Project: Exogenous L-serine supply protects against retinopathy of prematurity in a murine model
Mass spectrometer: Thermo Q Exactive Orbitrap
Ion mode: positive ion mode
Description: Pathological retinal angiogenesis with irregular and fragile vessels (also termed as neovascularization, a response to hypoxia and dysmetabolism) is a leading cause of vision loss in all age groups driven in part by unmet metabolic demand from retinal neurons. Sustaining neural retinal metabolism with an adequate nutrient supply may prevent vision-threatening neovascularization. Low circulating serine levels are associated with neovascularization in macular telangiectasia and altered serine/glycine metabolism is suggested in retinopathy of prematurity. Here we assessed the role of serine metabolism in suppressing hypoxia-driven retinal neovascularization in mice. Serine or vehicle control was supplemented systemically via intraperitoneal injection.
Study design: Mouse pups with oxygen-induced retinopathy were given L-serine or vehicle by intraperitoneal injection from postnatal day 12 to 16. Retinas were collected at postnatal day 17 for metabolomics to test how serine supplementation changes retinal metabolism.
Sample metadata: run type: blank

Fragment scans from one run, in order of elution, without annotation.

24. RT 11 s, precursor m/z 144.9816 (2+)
strong (>30%): 62.9296 121.9663
medium (5-30%): 57.1069 58.6782 61.2291 61.2322 62.0925 62.2115 62.2145 62.7305 66.8576 69.8938 78.3586 78.3858 81.7969 82.9509 84.6770 88.4601 94.5425 115.4721 133.9977 144.9817

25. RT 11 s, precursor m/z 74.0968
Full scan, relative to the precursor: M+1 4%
strong (>30%): 74.0970
weak (<5%): 53.2431 53.7075 58.6801 59.1432 59.4285 59.5538 60.4467 61.6269 62.2112 62.9782 64.8022 67.7683 69.0123 69.8917

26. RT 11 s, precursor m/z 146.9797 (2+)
strong (>30%): 62.2137 64.9278 88.4611 123.9642
medium (5-30%): 57.2284 59.3009 61.7612 62.7065 66.2610 69.8935 78.3566 88.4559 115.5361 115.5447 157.2618

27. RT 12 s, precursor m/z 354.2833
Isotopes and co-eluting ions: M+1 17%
strong (>30%): 59.0525 62.9773 77.9021 103.0756 133.9929 216.1777 322.2249

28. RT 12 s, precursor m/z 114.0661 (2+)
strong (>30%): 69.0705 79.0548 114.0669
medium (5-30%): 59.3017 60.7057 62.2139 62.2962 62.7085 62.7290 63.2552 64.6597 69.8676 69.8921 69.9186 78.3564 78.3609 84.6819 88.3964 96.0810 100.6495 106.8237 108.0733

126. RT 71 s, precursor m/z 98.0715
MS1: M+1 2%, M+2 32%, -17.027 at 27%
strong (>30%): 59.9339 61.8930 62.0919 62.0952 98.0717

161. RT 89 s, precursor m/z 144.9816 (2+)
strong (>30%): 62.9296 121.9663
medium (5-30%): 50.1054 50.1547 57.4627 58.5549 58.8020 59.8066 62.2147 69.8938 73.1275 78.3597 84.6786 99.6542 100.6466 123.1715 125.6691 126.0945 134.0015 157.2580

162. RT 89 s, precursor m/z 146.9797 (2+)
strong (>30%): 64.9279 69.0341 78.3580 123.9642
medium (5-30%): 57.8230 60.3197 60.5772 61.4939 62.0948 62.2124 62.7045 64.0918 64.9455 78.3267 82.7480 84.6791 85.7207 86.5994 86.8220 88.4572 88.8563 133.9949

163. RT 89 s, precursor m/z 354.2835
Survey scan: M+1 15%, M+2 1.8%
strong (>30%): 60.9678 69.8931 133.9991

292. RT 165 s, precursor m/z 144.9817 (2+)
strong (>30%): 62.9297 121.9660
medium (5-30%): 56.4007 56.7511 57.7038 59.5548 60.1900 62.2148 62.5676 65.6701 69.8921 76.5030 78.3568 78.3611 82.7472 83.3693 84.6804 88.4579 91.6853 100.6454 100.6519 133.9940

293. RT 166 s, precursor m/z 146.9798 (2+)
strong (>30%): 64.9278 69.0343 123.9645
medium (5-30%): 50.7163 56.5170 59.3019 61.0983 61.4950 62.2150 62.2983 62.8412 63.6683 64.0920 64.9471 69.8938 78.3588 84.6372 84.6812 88.4607 90.4928 134.0005 152.9238

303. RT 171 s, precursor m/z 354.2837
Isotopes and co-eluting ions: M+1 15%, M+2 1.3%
strong (>30%): 58.0654 60.9674 61.8932 103.0754 133.9971 150.8307 271.7375

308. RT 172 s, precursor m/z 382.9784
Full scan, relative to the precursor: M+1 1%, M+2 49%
strong (>30%): 211.0358 382.9817
medium (5-30%): 55.9377 62.9967 69.0704 69.8927 128.0530 133.9971 302.9333 353.8556

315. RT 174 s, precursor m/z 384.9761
strong (>30%): 211.1131 211.1376 384.9784
medium (5-30%): 69.8934 180.7894

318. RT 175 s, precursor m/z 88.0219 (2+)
strong (>30%): 72.9987 88.0220
medium (5-30%): 56.0502 71.9909
weak (<5%): 61.0113

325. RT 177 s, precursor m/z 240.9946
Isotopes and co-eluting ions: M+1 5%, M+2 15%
strong (>30%): 69.8928 88.0220 119.9939
medium (5-30%): 59.9333 67.9217 85.0967 187.1566

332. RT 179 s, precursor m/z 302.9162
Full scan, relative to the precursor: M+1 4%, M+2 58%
strong (>30%): 88.0220
medium (5-30%): 72.9986 201.9415 212.2036
weak (<5%): 56.0501

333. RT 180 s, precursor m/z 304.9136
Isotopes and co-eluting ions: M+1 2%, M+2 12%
strong (>30%): 88.0220 304.9146
medium (5-30%): 72.9986 90.0178 203.9391
weak (<5%): 56.0502 69.8923

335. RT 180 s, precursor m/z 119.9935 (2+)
strong (>30%): 76.0220 88.0221 119.9937
medium (5-30%): 51.0026 56.0502 56.8681 58.8033 61.6277 62.2145 62.7309 69.8959 72.9986 83.7913 84.6833 85.7213 88.4605 96.9952 100.6506
weak (<5%): 84.6783 98.0319 99.9210 100.6686

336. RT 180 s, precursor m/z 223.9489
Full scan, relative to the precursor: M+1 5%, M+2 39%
strong (>30%): 88.0220 200.9334
medium (5-30%): 213.9468 223.9490
weak (<5%): 50.0149 55.0543 60.0610 62.9298 65.0354 69.8941 72.9989 121.9661 182.9233 214.9498

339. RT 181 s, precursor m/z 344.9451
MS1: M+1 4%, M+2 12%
strong (>30%): 88.0221 128.0528 212.9657 344.9459
medium (5-30%): 60.9669 62.0926 69.8930 128.0718 161.8894

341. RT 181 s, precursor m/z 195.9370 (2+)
strong (>30%): 119.9940 213.6423
medium (5-30%): 60.3180 60.4471 60.4532 61.4943 61.5605 62.2142 62.8404 63.5316 67.3100 69.8685 78.3568 78.3616 86.8212 88.0220 88.4583 100.5272 100.6467 115.5388 151.9658 157.2628

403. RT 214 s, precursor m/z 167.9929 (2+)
strong (>30%): 167.9933
medium (5-30%): 62.5687 124.0215 135.0134 136.0207
weak (<5%): 59.3651 60.1909 60.3178 61.4955 61.7593 62.2131 64.2332 65.0394 67.1578 68.6976 69.8673 69.8931 78.3599 88.4584 92.0495 109.0102 115.5374

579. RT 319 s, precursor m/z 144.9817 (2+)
strong (>30%): 62.9297 121.9662
medium (5-30%): 53.6891 57.7631 59.0504 60.7721 60.8382 61.8929 62.0932 62.2149 62.2988 62.7033 63.5310 69.8936 73.1249 78.3564 84.6814 88.4605 100.6462 115.5336 115.9270 157.2576

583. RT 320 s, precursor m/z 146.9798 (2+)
strong (>30%): 62.2151 62.5684 64.9278 69.0342 78.3593 86.8216 88.4594 123.9646
medium (5-30%): 61.6933 63.8125 64.0919 69.8955 73.9370 78.1868 82.7487 83.3701 84.6809 89.7852 100.6458 103.8811 133.9999 157.2622

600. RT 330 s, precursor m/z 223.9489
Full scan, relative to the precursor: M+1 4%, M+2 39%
strong (>30%): 88.0220 200.9334 212.2292
medium (5-30%): 58.0654 58.9273 62.9791 69.8927 133.9949 187.1497 214.9485 216.9310 217.1051 223.9491

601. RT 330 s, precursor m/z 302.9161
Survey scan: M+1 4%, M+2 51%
strong (>30%): 88.0220 212.2244
medium (5-30%): 60.9662 62.0893 69.8954 72.9986 80.9194 134.0006 201.9422

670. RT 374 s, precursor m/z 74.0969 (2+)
strong (>30%): 74.0970
medium (5-30%): 59.4274 61.0994 61.2291 61.3624 61.8935 62.0918 62.2110 62.2974 62.7721 63.1159 63.5306 64.5176 68.0749 69.8927 78.3601 82.9526 84.6741 84.6792 87.4949 88.4591 93.5378

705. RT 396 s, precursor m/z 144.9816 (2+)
strong (>30%): 62.9297 121.9663
medium (5-30%): 51.6767 58.6788 60.7064 61.6277 62.1632 62.2153 62.5674 63.3926 66.1134 69.8932 78.3602 84.6787 88.4597 100.6440 113.2080 115.5396 115.9851

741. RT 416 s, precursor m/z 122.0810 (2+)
strong (>30%): 51.7423 54.1497 56.0501 56.7510 59.1769 60.7067 61.6265 61.8935 62.2131 62.7051 63.3932 64.8013 67.4628 69.8956 78.3595 84.6791 88.4601 91.9565 100.0130 122.0817 124.5489 134.0004
